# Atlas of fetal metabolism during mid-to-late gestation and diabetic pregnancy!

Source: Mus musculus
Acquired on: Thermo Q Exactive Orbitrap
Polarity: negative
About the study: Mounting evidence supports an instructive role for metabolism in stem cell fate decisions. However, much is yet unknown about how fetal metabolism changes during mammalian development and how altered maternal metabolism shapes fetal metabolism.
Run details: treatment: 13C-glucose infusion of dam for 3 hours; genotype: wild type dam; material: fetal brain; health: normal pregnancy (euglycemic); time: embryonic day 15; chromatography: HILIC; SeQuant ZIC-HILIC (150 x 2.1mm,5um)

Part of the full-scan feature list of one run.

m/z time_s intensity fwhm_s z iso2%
456.128 385 2.3e4 22 - -
178.813 385 2.1e4 16 - -
178.070 385 1.9e4 25 - -
166.060 385 1.6e4 19 - -
168.016 385 1.6e4 16 - -
253.091 385 1.5e4 19 - -
258.981 388 2.0e5 19 1 89
80.915 388 1.8e5 29 - -
78.917 388 1.8e5 29 - -
307.065 388 1.2e5 32 - -
146.080 388 1.2e5 22 - -
198.070 388 1.1e5 16 - -
359.046 388 1.0e5 22 - -
254.932 388 7.9e4 26 - -
271.958 388 5.9e4 29 - -
377.057 388 4.2e4 25 - -
252.053 388 3.1e4 22 - -
353.088 388 2.9e4 16 - -
256.058 388 2.8e4 13 - -
378.095 388 2.7e4 19 - -
182.929 388 2.4e4 44 - -
263.989 388 2.0e4 13 - -
284.124 388 1.9e4 28 - -
265.001 388 1.9e4 13 - -
218.041 392 1.3e5 29 - -
272.053 392 8.9e4 25 - -
134.893 392 7.0e4 35 - -
269.960 392 6.7e4 25 - -
219.035 392 5.8e4 29 - -
220.038 392 4.5e4 22 - -
303.000 392 4.2e4 16 - -
206.787 392 4.0e4 13 - -
96.979 392 3.5e4 16 - -
74.960 392 2.3e4 16 - -
283.028 392 2.0e4 22 - -
237.133 392 1.8e4 25 - -
164.834 395 1.7e5 16 - -
92.926 395 1.2e5 22 - -
357.065 395 1.0e5 38 - -
94.923 395 9.4e4 22 - -
165.032 395 6.9e4 22 - -
239.113 395 4.5e4 16 - -
134.863 395 4.4e4 32 - -
224.011 395 3.8e4 16 - -
188.066 395 3.1e4 22 - -
379.067 395 3.0e4 25 - -
248.977 395 2.6e4 13 - -
304.014 398 7.7e4 19 - -
132.866 398 6.9e4 41 - -
227.004 398 6.2e4 16 - -
306.011 398 5.0e4 19 - -
282.118 398 3.9e4 29 - -
254.880 398 2.6e4 16 - -
96.957 398 2.5e4 16 - -
136.861 398 2.0e4 16 - -
262.994 401 2.1e5 16 - -
348.085 401 1.5e5 22 - -
256.112 401 1.2e5 19 - -
369.119 401 8.3e4 16 - -
381.082 401 7.7e4 19 - -
325.093 401 7.1e4 19 - -
196.063 401 6.5e4 25 - -
227.102 401 6.4e4 91 - -
226.956 401 6.2e4 22 - -
355.103 401 4.1e4 25 - -
247.002 401 3.6e4 25 - -
317.107 401 3.4e4 13 - -
289.068 401 2.4e4 13 - -
118.063 405 1.9e5 19 - -
244.021 405 1.9e5 19 - -
371.134 405 1.9e5 16 1 -
305.043 405 1.8e5 41 - -
178.005 405 1.8e5 16 - -
326.063 405 1.7e5 16 - -
220.057 405 1.5e5 19 - -
185.011 405 1.2e5 19 - -
210.930 405 1.2e5 19 - -
131.044 405 1.2e5 19 - -
245.006 405 1.1e5 29 - -
295.054 405 9.2e4 13 - -
344.073 405 8.7e4 13 - -
373.097 405 8.6e4 22 - -
250.049 405 7.7e4 16 - -
246.018 405 7.1e4 16 - -
285.044 405 6.9e4 16 - -
286.068 405 6.7e4 16 - -
377.154 405 6.4e4 13 - -
222.064 405 5.8e4 13 - -
283.112 405 5.8e4 13 - -
132.065 405 5.8e4 19 - -
160.060 405 5.6e4 19 - -
253.102 405 5.6e4 16 - -
288.991 405 4.7e4 19 - -
363.020 405 4.6e4 13 - -
171.076 405 4.5e4 37 - -
401.091 405 4.4e4 19 - -
318.062 405 4.4e4 19 - -
286.910 405 4.1e4 13 - -
214.995 405 3.9e4 29 - -
290.989 405 3.9e4 16 - -
